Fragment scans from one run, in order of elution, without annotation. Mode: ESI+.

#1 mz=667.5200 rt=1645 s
	361.169 4
	385.185 5
	543.613 6
	547.388 3
	569.566 2
	580.477 100
	581.546 2
	607.539 5
	609.412 7
	622.460 15
	631.391 2
	649.427 18
	650.401 6

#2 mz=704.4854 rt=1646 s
	184.054 100
	184.856 5
	644.455 2
	646.595 2
	668.728 2
	686.475 11
	687.518 5

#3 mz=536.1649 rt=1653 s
	117.070 18
	118.073 4
	149.045 46
	167.055 18
	221.084 8
	223.064 10
	239.095 7
	281.051 49
	299.062 100
	341.018 7
	344.976 18
	359.028 18
	395.315 9
	415.036 43

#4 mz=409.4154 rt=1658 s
	140.112 100
	195.172 8
	231.063 4
	287.225 14
	327.322 9
	331.278 4
	335.364 21
	349.370 10
	351.280 15
	353.262 13
	363.442 6
	373.410 10
	391.389 98
	392.448 18

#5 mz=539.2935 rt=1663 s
	159.012 11
	231.051 8
	283.042 9
	295.124 26
	325.231 11
	345.333 11
	426.405 12
	479.571 8
	483.305 37
	503.338 64
	506.209 30
	520.701 18
	521.421 92
	522.236 100

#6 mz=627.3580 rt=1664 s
	104.908 13
	166.984 16
	167.086 14
	184.071 26
	193.100 22
	211.822 16
	221.779 13
	254.046 14
	266.761 14
	345.208 100
	457.419 48
	518.961 16

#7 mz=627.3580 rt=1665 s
	297.142 5
	341.259 6
	345.235 87
	457.530 6
	497.393 5
	507.253 15
	515.590 5
	551.483 6
	553.613 8
	567.400 12
	569.578 21
	608.911 10
	609.518 57
	610.303 100

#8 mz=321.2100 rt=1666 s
	151.138 8
	179.232 9
	195.146 9
	209.138 7
	217.152 18
	219.228 7
	237.258 9
	243.117 10
	263.289 8
	265.142 14
	275.316 9
	285.310 10
	302.319 13
	303.243 100

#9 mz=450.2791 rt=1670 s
	117.036 3
	194.165 2
	207.077 100
	221.149 3
	311.202 4
	337.217 7
	344.341 2
	414.464 3
	415.253 46
	431.489 4
	432.359 12
	433.357 20

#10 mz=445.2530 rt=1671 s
	131.040 13
	207.127 41
	221.117 100
	223.129 22
	237.131 67
	309.199 61
	323.253 9
	325.241 25
	327.211 41
	349.226 16
	367.268 19
	389.286 36
	427.329 66
	429.177 58

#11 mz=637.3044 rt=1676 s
	184.073 4
	337.024 6
	393.086 14
	469.117 4
	525.180 36
	581.242 100
	637.303 14

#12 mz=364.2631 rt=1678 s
	142.137 5
	205.194 4
	220.165 4
	234.234 2
	244.238 26
	246.250 100
	247.118 3
	266.271 2
	305.320 5
	334.331 3
	345.418 5
	346.410 11
	347.344 5

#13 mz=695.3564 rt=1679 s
	184.092 14
	309.312 14
	413.231 100
	506.495 15
	571.609 21
	575.472 18
	597.630 75
	637.584 14
	638.439 14
	639.519 16
	659.514 20
	676.708 43
	677.519 94
	678.400 20

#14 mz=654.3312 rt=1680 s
	276.143 5
	372.368 3
	397.290 4
	532.422 6
	534.483 5
	553.436 3
	581.560 3
	594.620 3
	596.464 16
	598.450 7
	635.748 5
	636.492 29
	637.402 100
	638.318 4

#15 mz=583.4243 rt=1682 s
	341.165 11
	451.510 9
	497.479 10
	498.467 23
	507.476 13
	523.497 23
	525.259 35
	526.376 22
	527.379 65
	539.406 12
	547.484 11
	564.529 23
	565.495 100
	566.456 51

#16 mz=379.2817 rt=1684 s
	123.078 5
	151.175 5
	225.150 8
	244.303 6
	245.259 20
	251.232 5
	275.271 7
	319.302 8
	321.218 12
	323.317 6
	333.386 7
	343.419 16
	361.289 100
	362.062 14

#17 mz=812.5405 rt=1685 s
	184.040 5
	207.969 74
	454.365 6
	528.508 3
	605.647 97
	606.264 3
	627.649 46
	645.719 6
	714.664 42
	725.614 100
	753.701 6
	754.682 3
	794.615 7
	795.660 4

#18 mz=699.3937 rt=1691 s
	91.054 5
	102.127 5
	105.033 5
	118.122 4
	120.966 9
	123.042 4
	142.938 4
	184.073 9
	578.520 13
	579.526 13
	583.420 4
	584.421 100
	600.504 9
	601.513 5

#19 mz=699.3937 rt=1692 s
	417.259 23
	578.677 20
	583.578 37
	584.511 100
	600.569 89
	601.646 67
	623.432 13
	625.580 13
	639.474 49
	640.717 23
	641.576 31
	680.739 23
	681.612 90
	682.587 36

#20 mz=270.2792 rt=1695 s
	124.138 8
	149.027 4
	152.194 4
	158.177 10
	184.097 4
	192.242 6
	208.143 7
	210.235 14
	211.223 8
	216.205 4
	234.152 23
	235.258 6
	252.197 100
	253.263 37

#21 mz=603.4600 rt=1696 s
	265.253 2
	321.210 100
	339.220 38

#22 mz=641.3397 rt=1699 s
	190.999 6
	193.038 84
	295.116 12
	297.115 8
	313.089 65
	323.185 5
	397.215 14
	399.228 23
	401.232 100
	501.261 36
	503.283 9
	519.232 8
	521.345 43
	623.474 12

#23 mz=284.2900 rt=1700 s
	158.174 2
	172.145 4
	185.172 3
	186.190 6
	199.208 3
	200.236 5
	214.223 6
	228.186 6
	248.276 21
	249.240 3
	266.303 100
	267.230 7

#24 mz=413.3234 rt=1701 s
	117.124 9
	245.113 29
	287.252 9
	309.155 39
	321.276 10
	328.279 10
	335.299 42
	353.270 10
	355.400 11
	357.322 15
	377.398 9
	394.390 21
	395.329 100
	396.314 14

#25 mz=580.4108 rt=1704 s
	478.430 2
	496.424 100
	497.342 3
	524.427 11
	525.230 9
	562.468 14
	563.428 2

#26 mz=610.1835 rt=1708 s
	149.045 48
	167.055 17
	221.084 50
	225.043 7
	239.095 35
	266.999 9
	281.051 27
	285.009 100
	299.062 53
	344.976 17
	355.070 99
	400.985 24
	415.036 9
	418.995 19

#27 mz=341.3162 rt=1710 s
	117.072 7
	219.110 16
	221.141 21
	223.115 8
	239.261 8
	257.174 7
	263.205 13
	281.314 27
	285.322 27
	299.359 26
	305.138 9
	311.333 7
	323.245 100
	324.270 14

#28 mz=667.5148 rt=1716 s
	385.358 3
	543.594 6
	547.441 2
	548.488 3
	569.534 4
	579.376 5
	580.481 100
	593.367 3
	607.488 5
	609.357 8
	631.508 4
	649.457 20
	650.521 6
	667.518 42

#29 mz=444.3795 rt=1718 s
	208.100 11
	222.177 22
	323.214 41
	324.340 20
	325.366 31
	340.148 10
	369.189 10
	384.385 100
	386.311 14
	408.272 10
	409.238 10
	412.369 22
	426.368 96
	427.370 73

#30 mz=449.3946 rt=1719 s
	255.234 10
	295.323 20
	327.354 10
	329.344 6
	330.357 12
	345.333 6
	389.368 18
	391.378 9
	393.242 24
	413.446 19
	421.324 8
	430.727 7
	431.381 100
	432.288 27

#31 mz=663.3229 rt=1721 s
	184.111 12
	522.521 11
	543.220 6
	551.438 12
	575.527 5
	578.541 8
	603.512 6
	605.515 10
	607.560 41
	644.579 12
	645.525 100

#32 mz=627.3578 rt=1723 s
	297.242 7
	299.213 14
	345.197 16
	371.387 11
	457.560 13
	507.415 10
	515.596 7
	523.273 7
	567.361 17
	569.538 9
	591.415 9
	608.635 12
	609.479 79
	610.329 100

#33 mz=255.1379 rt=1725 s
	97.100 3
	137.160 4
	153.123 3
	167.159 4
	169.144 3
	171.185 4
	185.145 4
	191.193 7
	195.150 23
	196.245 9
	199.164 5
	209.219 8
	213.174 3
	237.229 100

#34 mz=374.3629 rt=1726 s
	122.113 1
	149.121 1
	254.161 1
	314.297 1
	316.178 1
	318.180 1
	326.358 9
	328.353 1
	338.402 1
	339.258 1
	342.074 1
	356.321 19
	357.325 5
	374.365 100

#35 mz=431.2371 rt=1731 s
	117.073 18
	207.139 22
	233.118 8
	237.167 10
	293.179 32
	309.224 17
	311.297 100
	312.353 17
	318.958 9
	321.006 19
	335.229 16
	353.256 30
	412.442 16
	413.314 83

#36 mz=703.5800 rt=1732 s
	184.051 100
	364.262 6
	365.319 5
	568.947 3
	643.480 3
	667.398 2
	685.599 28
	686.525 6
	695.195 19

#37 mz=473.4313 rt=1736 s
	207.251 14
	279.210 12
	333.241 10
	335.310 15
	353.276 15
	369.313 10
	385.304 7
	413.273 11
	415.502 10
	417.219 56
	437.353 17
	445.269 11
	455.403 100
	456.375 29

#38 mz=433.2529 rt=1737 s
	117.028 44
	131.019 9
	167.021 6
	207.076 44
	219.100 21
	233.102 13
	235.109 13
	259.137 10
	311.176 21
	321.021 8
	322.929 7
	337.198 23
	355.206 100
	415.269 39

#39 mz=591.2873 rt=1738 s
	383.343 7
	396.203 100
	397.218 78
	453.369 5
	469.472 4
	471.397 12
	531.487 6
	533.452 6
	535.360 4
	555.433 5
	559.510 4
	572.768 10
	573.496 44
	574.431 14

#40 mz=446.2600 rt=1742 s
	105.059 15
	117.017 13
	193.135 11
	205.219 13
	208.178 10
	323.302 12
	324.301 28
	326.263 17
	342.295 21
	350.296 14
	368.278 12
	428.356 100
	429.308 27
	430.257 40

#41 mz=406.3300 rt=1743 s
	105.052 6
	164.091 100
	248.232 8
	266.204 10
	268.242 5
	286.289 22
	387.364 3
	388.361 25
	389.313 7
	406.335 15

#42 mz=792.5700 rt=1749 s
	605.686 14
	606.739 18
	607.659 100
	608.457 3
	707.558 3
	733.601 3
	756.643 2
	774.053 3
	774.721 15

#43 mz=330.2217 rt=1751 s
	209.096 1
	210.100 2
	294.316 1
	312.103 1
	312.327 5
	330.222 100

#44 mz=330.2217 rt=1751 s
	208.174 3
	209.126 9
	210.084 18
	269.313 2
	270.265 4
	296.312 3
	312.330 100
	313.210 10

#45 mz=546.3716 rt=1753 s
	324.235 4
	348.250 26
	426.372 7
	427.477 5
	442.299 100
	443.319 6
	459.354 4
	487.389 18
	500.276 6
	510.517 5
	511.470 7
	527.539 17
	528.472 37
	529.450 45

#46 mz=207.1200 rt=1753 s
	91.071 26
	115.068 2
	129.045 100
	137.179 2
	149.113 3
	151.162 6
	161.145 3
	163.101 3
	165.205 5
	179.179 6
	189.190 15

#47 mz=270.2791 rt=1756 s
	168.138 2
	214.187 3
	228.197 100
	228.840 5
	234.253 3
	252.201 31
	253.258 38
	270.281 56

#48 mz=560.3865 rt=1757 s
	91.054 4
	100.112 2
	102.128 100
	104.107 5
	105.033 7
	117.070 4
	120.081 2
	193.102 2
	351.135 5
	352.139 4
	419.351 16
	501.295 7

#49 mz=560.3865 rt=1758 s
	337.298 7
	349.347 6
	419.457 100
	497.282 7
	500.390 9
	501.313 9
	502.439 11
	503.499 7
	516.330 6
	524.522 12
	525.435 11
	528.267 9
	542.342 78
	543.447 41

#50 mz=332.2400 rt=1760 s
	91.126 7
	164.166 8
	191.220 7
	192.232 5
	215.174 7
	248.244 5
	254.076 14
	272.157 7
	290.282 13
	297.309 7
	304.252 8
	314.285 100
	315.229 65

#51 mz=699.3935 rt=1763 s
	578.763 25
	579.556 11
	600.714 66
	601.701 47
	623.458 13
	639.636 33
	640.675 19
	641.555 29
	655.519 15
	663.538 16
	667.495 14
	680.632 26
	681.597 100
	682.500 38

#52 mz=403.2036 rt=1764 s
	217.202 5
	253.163 4
	276.292 4
	283.311 14
	291.232 6
	329.288 13
	340.422 5
	343.204 6
	347.161 100
	367.420 5
	368.416 4
	384.392 30
	385.361 55
	386.307 9

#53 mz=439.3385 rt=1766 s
	309.249 8
	335.304 8
	351.325 13
	354.332 6
	361.225 8
	365.346 10
	379.161 26
	380.268 13
	383.248 19
	393.405 9
	403.385 8
	420.785 15
	421.396 100
	422.365 15

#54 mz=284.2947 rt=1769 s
	111.147 6
	124.975 6
	184.226 7
	200.090 10
	222.927 12
	224.196 41
	227.217 6
	228.243 7
	238.208 7
	242.240 7
	248.196 22
	249.201 12
	266.234 100
	267.196 35

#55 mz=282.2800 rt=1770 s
	114.087 3
	127.958 3
	135.142 5
	137.168 3
	151.167 4
	170.145 3
	184.184 6
	198.230 4
	212.219 3
	222.159 4
	226.224 5
	247.221 53
	264.218 24
	265.234 100

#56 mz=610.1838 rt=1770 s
	149.045 17
	167.055 5
	184.073 3
	221.084 24
	239.095 18
	266.999 3
	281.051 10
	285.009 28
	299.062 22
	344.976 5
	355.070 100
	400.984 10
	415.036 10
	418.995 8

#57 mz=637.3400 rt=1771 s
	117.070 2
	133.086 11
	165.031 3
	177.112 5
	184.073 5
	241.063 2
	297.125 3
	353.188 40
	393.086 2
	525.165 5
	525.227 7
	581.212 14
	581.288 51
	637.344 100

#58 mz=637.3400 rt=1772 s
	353.218 9
	502.971 4
	525.280 5
	581.335 100
	581.977 5
	619.534 6
	629.056 23

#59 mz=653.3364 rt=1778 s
	311.216 3
	367.274 4
	385.345 4
	447.293 7
	533.511 6
	593.553 4
	594.548 4
	595.596 3
	597.385 100
	598.511 3
	621.427 7
	634.628 4
	635.501 15
	636.442 3

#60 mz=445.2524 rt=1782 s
	105.038 17
	117.045 16
	205.108 15
	207.107 15
	219.103 14
	233.117 15
	309.203 16
	323.221 26
	325.240 16
	341.191 22
	349.234 19
	367.235 18
	427.316 100
	429.235 26

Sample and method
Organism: Homo sapiens
Mass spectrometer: LTQ Orbitrap Velos
Time: 12 h
Extract: MPLEx chloroform/methanol, lipid phase
Treatment: icMERS-CoV infection
Material: primary human airway epithelial cells
Method: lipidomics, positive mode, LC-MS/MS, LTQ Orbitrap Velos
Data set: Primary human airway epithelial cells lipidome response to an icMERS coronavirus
